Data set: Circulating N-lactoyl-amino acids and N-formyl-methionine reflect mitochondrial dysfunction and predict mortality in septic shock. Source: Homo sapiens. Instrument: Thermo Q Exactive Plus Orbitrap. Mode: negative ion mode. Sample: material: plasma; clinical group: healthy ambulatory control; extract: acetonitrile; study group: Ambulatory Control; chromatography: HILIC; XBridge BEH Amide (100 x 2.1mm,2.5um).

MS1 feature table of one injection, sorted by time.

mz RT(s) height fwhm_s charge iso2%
203.035 91 1.0e5 7 - -
225.957 91 1.0e5 5 - -
231.066 91 7.9e4 11 - -
265.181 91 7.9e4 9 - -
245.082 91 6.3e4 7 - -
447.348 91 6.1e4 5 - -
595.495 92 6.7e5 9 1 11
774.544 92 6.3e5 6 1 30
239.166 92 5.9e5 7 1 -
772.529 92 5.3e5 6 1 -
591.464 92 4.1e5 8 1 -
445.333 92 3.2e5 7 1 -
173.072 92 2.1e5 9 - -
135.056 92 2.0e5 12 - -
162.020 92 1.9e5 7 - -
736.529 92 1.6e5 5 1 -
790.538 92 1.5e5 5 - -
234.125 92 1.4e5 12 - -
229.087 92 1.3e5 6 - -
125.025 92 1.0e5 7 - -
140.035 92 9.5e4 5 - -
146.926 92 9.1e4 11 - -
589.448 92 9.0e4 8 - -
93.625 92 6.4e4 5 - -
152.035 92 5.9e4 6 - -
220.109 92 5.8e4 6 - -
235.061 92 5.1e4 8 - -
155.071 93 5.3e5 9 - -
766.540 93 5.2e5 6 1 -
724.528 93 4.6e5 5 1 -
114.092 93 4.5e5 6 - -
738.509 93 4.3e5 6 - -
764.523 93 3.8e5 5 1 -
814.561 93 2.9e5 7 1 -
147.118 93 2.2e5 7 - -
90.734 93 2.1e5 5 - -
827.596 93 2.1e5 12 1 -
202.145 93 1.6e5 7 - -
830.591 93 1.3e5 7 - -
181.051 93 1.3e5 12 - -
207.103 93 1.2e5 9 - -
519.406 93 8.8e4 8 - -
90.845 93 8.7e4 6 - -
192.981 93 8.1e4 7 - -
257.213 93 6.5e4 7 - -
152.986 93 6.5e4 7 - -
205.098 93 4.6e4 5 - -
191.002 93 4.1e4 6 - -
799.561 94 7.5e5 7 1 -
429.301 94 4.0e5 5 - -
128.035 94 3.3e5 8 - -
726.545 94 2.7e5 5 - -
801.576 94 2.6e5 9 - -
742.542 94 2.1e5 6 - -
225.125 94 2.0e5 6 - -
125.900 94 1.8e5 12 - -
247.155 94 1.3e5 7 - -
171.012 94 1.1e5 6 - -
517.390 94 9.5e4 6 - -
227.165 94 6.4e4 8 - -
223.061 95 5.7e5 5 - -
246.075 95 3.9e5 6 2 -
249.113 95 3.2e5 5 - -
333.208 95 3.1e5 6 - -
191.108 95 3.0e5 9 - -
302.176 95 2.9e5 4 1 -
219.066 95 2.3e5 9 - -
195.103 95 2.2e5 6 - -
313.239 95 1.8e5 5 - -
315.254 95 1.8e5 6 - -
194.046 95 1.4e5 5 - -
193.051 95 1.3e5 7 - -
790.564 95 1.1e5 6 - -
211.025 95 9.3e4 11 - -
193.087 95 8.6e4 9 - -
539.433 95 8.1e4 5 - -
217.062 95 7.4e4 9 - -
227.997 97 7.8e5 6 - -
101.025 97 7.8e5 8 - -
151.051 97 7.3e5 6 - -
759.566 97 6.8e5 6 1 -
201.150 97 6.2e5 5 - -
121.102 97 5.6e5 5 - -
211.134 97 5.5e5 5 - -
183.103 97 5.5e5 5 - -
163.077 97 5.4e5 9 - -
151.040 97 5.2e5 5 - -
202.051 97 4.6e5 5 - -
155.108 97 4.1e5 5 - -
205.051 97 3.9e5 5 - -
166.088 97 3.7e5 4 - -
509.289 97 3.4e5 4 - -
172.134 97 3.2e5 5 - -
857.519 97 3.0e5 4 - -
253.145 97 2.9e5 5 - -
189.096 97 2.9e5 4 - -
861.550 97 2.8e5 4 - -
280.622 97 2.6e5 4 - -
173.118 97 2.6e5 7 - -
537.417 97 2.6e5 5 - -
883.534 97 2.5e5 4 - -
787.598 97 2.0e5 7 - -
507.273 97 1.8e5 4 - -
461.368 97 1.6e5 4 - -
199.134 97 1.6e5 6 - -
204.067 97 1.6e5 8 - -
82.954 97 1.5e5 6 - -
314.104 97 1.5e5 4 - -
177.092 97 1.5e5 5 - -
179.071 97 1.4e5 8 - -
311.223 97 1.4e5 5 - -
299.223 97 1.4e5 4 - -
161.061 97 1.4e5 4 - -
203.072 97 1.2e5 5 - -
203.997 97 1.0e5 6 - -
219.078 97 8.5e4 8 - -
201.114 97 8.4e4 7 - -
229.181 97 8.2e4 12 - -
218.082 97 7.1e4 6 - -
168.067 97 7.1e4 8 - -
205.087 97 6.6e4 6 - -
262.166 97 6.4e4 6 - -
169.087 97 6.1e4 16 - -
224.971 97 5.8e4 7 - -
123.045 97 4.8e4 9 - -
171.066 97 4.7e4 12 - -
180.067 97 4.3e4 16 - -
761.582 98 7.7e5 7 1 -
189.056 98 2.5e5 6 - -
733.551 98 2.4e5 6 - -
389.270 98 1.5e5 8 - -
167.071 98 8.8e4 12 - -
211.059 99 2.5e5 6 - -
538.352 99 2.3e5 5 - -
85.030 99 2.2e5 15 - -
222.114 99 1.5e5 5 - -
263.129 99 1.5e5 6 - -
464.315 99 1.3e5 5 - -
628.361 99 9.0e4 5 - -
178.051 99 7.7e4 7 - -
125.036 99 7.4e4 12 - -
85.005 100 5.2e5 15 - -
626.347 100 3.8e5 6 1 -
177.041 100 3.0e5 12 - -
481.281 100 2.4e5 6 1 -
584.358 100 2.3e5 5 - -
181.087 100 1.8e5 18 - -
585.355 100 1.6e5 6 - -
652.421 100 1.5e5 5 - -
508.339 100 1.3e5 5 - -
587.347 100 1.1e5 5 - -
152.072 100 1.0e5 12 - -
297.125 100 7.4e4 7 - -
253.135 100 7.2e4 6 - -
609.331 100 6.8e4 5 - -
158.871 100 6.7e4 23 - -
132.900 100 6.4e4 17 - -
462.299 100 6.3e4 6 - -
128.260 100 5.6e4 12 - -
129.859 100 5.6e4 6 - -
110.976 100 4.1e4 11 - -
108.046 100 3.7e4 12 - -
568.362 101 7.2e5 6 1 -
604.363 101 6.0e5 6 1 -
254.623 101 4.5e5 4 2 -
585.332 101 3.1e5 6 1 -
113.036 101 2.8e5 13 - -
506.324 101 1.6e5 4 - -
436.284 101 1.4e5 4 - -
397.223 101 1.4e5 5 - -
650.404 101 1.3e5 5 - -
135.895 101 1.2e5 8 - -
583.339 101 1.1e5 9 - -
129.065 101 6.5e4 11 - -
223.170 101 4.9e4 5 - -
99.045 101 3.5e4 20 - -
556.326 102 7.3e5 7 - -
624.388 102 3.7e5 7 1 -
504.309 102 1.9e5 5 - -
600.331 102 1.8e5 5 - -
576.332 102 1.5e5 5 - -
566.384 102 1.4e5 4 - -
449.255 102 1.4e5 4 - -
409.236 102 1.3e5 5 - -
566.347 102 1.1e5 6 - -
300.200 102 1.1e5 4 - -
551.347 102 1.1e5 5 - -
648.388 102 9.5e4 6 - -
138.589 102 6.3e4 4 - -
555.306 102 6.3e4 6 - -
636.350 102 5.9e4 5 - -
435.252 102 5.6e4 6 - -
128.072 102 4.8e4 18 - -
78.959 102 4.7e4 5 - -
674.390 102 3.7e4 8 - -
255.631 104 7.5e5 6 2 -
557.321 104 6.3e5 8 1 -
552.331 104 5.1e5 6 1 -
540.331 104 4.6e5 7 1 -
478.295 104 4.3e5 6 1 -
125.900 104 1.6e5 10 - -
581.322 104 1.6e5 8 1 -
540.366 104 1.3e5 6 - -
535.315 104 1.2e5 6 - -
502.296 104 1.1e5 5 - -
84.029 104 3.3e4 8 - -
185.155 104 2.8e4 46 - -
498.263 105 5.2e4 5 - -
161.914 106 1.9e5 9 - -
129.006 106 1.1e5 14 - -
243.899 106 6.9e4 5 - -
819.553 106 4.4e4 6 1 -
425.124 106 3.9e4 12 - -
223.798 106 3.0e4 6 - -
452.279 107 5.6e5 7 1 -
526.315 107 2.5e5 7 1 -
162.940 107 9.7e4 7 - -
214.033 107 7.7e4 8 - -
191.056 107 5.4e4 12 - -
398.124 107 3.8e4 8 - -
89.014 107 3.0e4 11 - -
180.055 108 2.3e5 12 - -
142.095 108 9.2e4 14 - -
281.101 108 6.3e4 7 - -
122.036 108 5.3e4 17 - -
843.659 108 4.8e4 19 - -
223.098 108 2.8e4 11 - -
153.019 110 3.7e5 19 1 -
136.892 110 3.1e5 17 - -
885.550 110 2.4e5 6 - -
394.056 110 2.2e5 8 1 -
733.551 110 1.1e5 6 - -
172.088 110 9.0e4 14 - -
264.035 110 6.1e4 5 - -
101.981 110 6.1e4 11 - -
138.020 110 6.1e4 23 - -
200.093 110 5.3e4 23 - -
263.023 110 5.1e4 13 - -
887.560 110 4.7e4 5 - -
261.061 110 4.6e4 12 - -
137.892 110 4.4e4 14 - -
871.690 110 4.1e4 48 - -
169.048 110 4.0e4 8 - -
763.590 110 3.5e4 7 - -
164.035 111 3.1e5 13 - -
114.936 111 2.3e5 29 - -
216.078 111 1.2e5 14 - -
167.837 111 9.3e4 6 - -
169.834 111 8.6e4 7 - -
222.114 111 7.1e4 13 - -
183.066 111 6.2e4 19 - -
861.550 111 5.0e4 6 - -
225.186 111 2.9e4 11 - -
108.021 111 2.8e4 43 - -
130.066 112 1.8e5 15 - -
171.103 112 1.3e5 34 - -
274.080 112 1.3e5 10 - -
331.061 112 1.1e5 11 - -
152.012 112 8.2e4 13 - -
115.035 112 6.3e4 5 - -
243.992 112 6.2e4 14 - -
153.056 112 5.6e4 19 - -
439.374 112 5.2e4 6 - -
166.015 112 5.0e4 19 - -
133.051 112 3.8e4 8 - -
268.998 112 3.7e4 8 - -
94.995 112 3.7e4 12 - -
213.044 112 3.5e4 7 - -
168.030 112 3.2e4 28 - -
167.046 112 3.1e4 16 - -
195.078 112 3.0e4 11 - -
126.020 112 3.0e4 23 - -
119.947 112 3.0e4 6 - -
228.205 112 2.7e4 6 - -
113.097 112 2.7e4 12 - -
481.281 113 1.0e5 13 1 -
133.992 113 9.9e4 13 - -
367.038 113 7.5e4 10 - -
117.929 113 6.7e4 18 - -
191.071 113 5.5e4 18 - -
162.020 113 5.5e4 15 - -
122.025 113 5.0e4 69 - -
538.352 113 4.9e4 18 - -
199.018 113 4.8e4 11 - -
397.223 113 4.8e4 15 - -
175.985 113 3.4e4 11 - -
83.037 114 5.0e4 11 - -
197.118 114 3.9e4 21 - -
95.981 114 3.7e4 21 - -
130.087 114 3.3e4 14 - -
181.995 116 3.3e4 7 - -
172.958 117 1.6e5 13 - -
191.035 117 8.9e4 10 - -
125.900 117 8.1e4 9 - -
222.992 117 6.6e4 13 - -
182.032 117 4.7e4 11 - -
213.017 117 4.6e4 12 - -
251.056 117 4.2e4 6 - -
508.339 117 3.7e4 30 - -
116.051 117 3.6e4 12 - -
143.916 117 3.3e4 12 - -
154.947 117 3.1e4 10 - -
200.129 117 2.8e4 23 - -
163.028 117 2.7e4 7 - -
116.929 118 5.9e5 17 - -
179.035 118 1.9e5 19 1 -
197.043 118 1.3e5 15 - -
171.056 118 1.0e5 26 - -
610.373 118 7.0e4 12 - -
177.056 118 6.0e4 22 - -
155.032 118 4.7e4 11 - -
271.094 118 4.0e4 9 - -
452.310 118 4.0e4 24 - -
197.093 118 3.9e4 26 - -
464.315 118 3.4e4 11 - -
113.061 118 3.4e4 49 - -
121.041 118 3.2e4 10 - -
158.082 118 3.1e4 9 - -
638.404 118 2.6e4 9 - -
391.286 119 6.4e5 25 1 5
227.129 119 4.2e5 10 1 -
159.103 119 3.9e5 24 1 -
242.176 119 2.6e5 15 1 -
176.072 119 1.3e5 16 - -
584.357 119 1.1e5 17 - -
582.341 119 1.0e5 17 - -
136.991 119 1.0e5 11 - -
160.040 119 7.7e4 13 - -
96.970 119 7.5e4 12 - -
186.077 119 7.1e4 15 - -
166.984 119 4.2e4 13 - -
434.292 119 3.9e4 24 - -
171.066 119 3.7e4 15 - -
196.994 119 3.7e4 11 - -
175.098 119 3.4e4 7 - -
100.986 119 3.3e4 15 - -
604.328 119 3.1e4 10 - -
197.022 119 3.0e4 5 - -
98.967 119 2.7e4 10 - -
209.022 121 1.0e5 5 - -
111.045 121 7.6e4 13 - -
185.046 121 6.8e4 10 - -
141.056 121 5.5e4 19 - -
145.041 121 5.2e4 42 - -
142.981 121 4.5e4 15 - -
176.984 121 3.3e4 12 - -
634.374 121 3.3e4 10 - -
142.087 121 3.1e4 9 - -
435.252 121 2.9e4 15 - -
93.035 122 1.9e5 11 - -
216.051 122 1.1e5 12 - -
132.997 122 5.7e4 15 - -
153.092 122 2.7e4 16 - -
219.051 123 1.1e5 12 - -
289.093 123 7.4e4 8 - -
80.914 123 5.4e4 11 - -
605.367 123 5.1e4 28 - -
242.970 123 2.7e4 5 - -
301.683 124 1.5e5 17 - -
226.761 124 4.3e4 17 - -
287.706 124 3.9e4 12 - -
118.911 124 3.9e4 17 - -
857.519 124 3.2e4 6 - -
74.033 124 2.7e4 32 - -
252.972 125 3.3e5 8 - -
254.970 125 3.2e5 8 - -
169.850 125 3.0e5 19 - -
127.077 125 1.7e5 14 - -
885.550 125 1.4e5 11 - -
151.040 125 1.2e5 28 - -
250.766 125 9.6e4 17 - -
377.603 125 9.4e4 13 - -
331.655 125 8.1e4 12 - -
329.658 125 7.1e4 12 - -
182.840 125 6.8e4 14 - -
208.070 125 5.6e4 22 - -
120.057 125 3.9e4 51 - -
333.653 125 3.6e4 12 - -
266.919 125 3.0e4 10 - -
222.765 127 2.1e5 19 - -
176.850 127 1.4e5 16 - -
189.004 127 1.3e5 13 - -
171.848 127 9.1e4 19 - -
296.688 127 7.9e4 11 - -
220.894 127 7.8e4 11 - -
298.686 127 7.1e4 10 - -
294.689 127 6.2e4 11 - -
331.130 127 5.1e4 25 - -
471.212 127 4.3e4 10 - -
255.965 127 3.6e4 10 - -
264.921 127 3.5e4 12 - -
411.057 127 3.4e4 11 - -
176.905 127 3.1e4 12 - -
319.192 127 3.0e4 13 - -
300.683 127 3.0e4 8 - -
289.039 127 2.9e4 13 - -
180.827 128 5.1e5 12 - -
184.823 128 4.8e5 12 - -
160.843 128 3.6e5 11 - -
179.844 128 2.9e5 16 - -
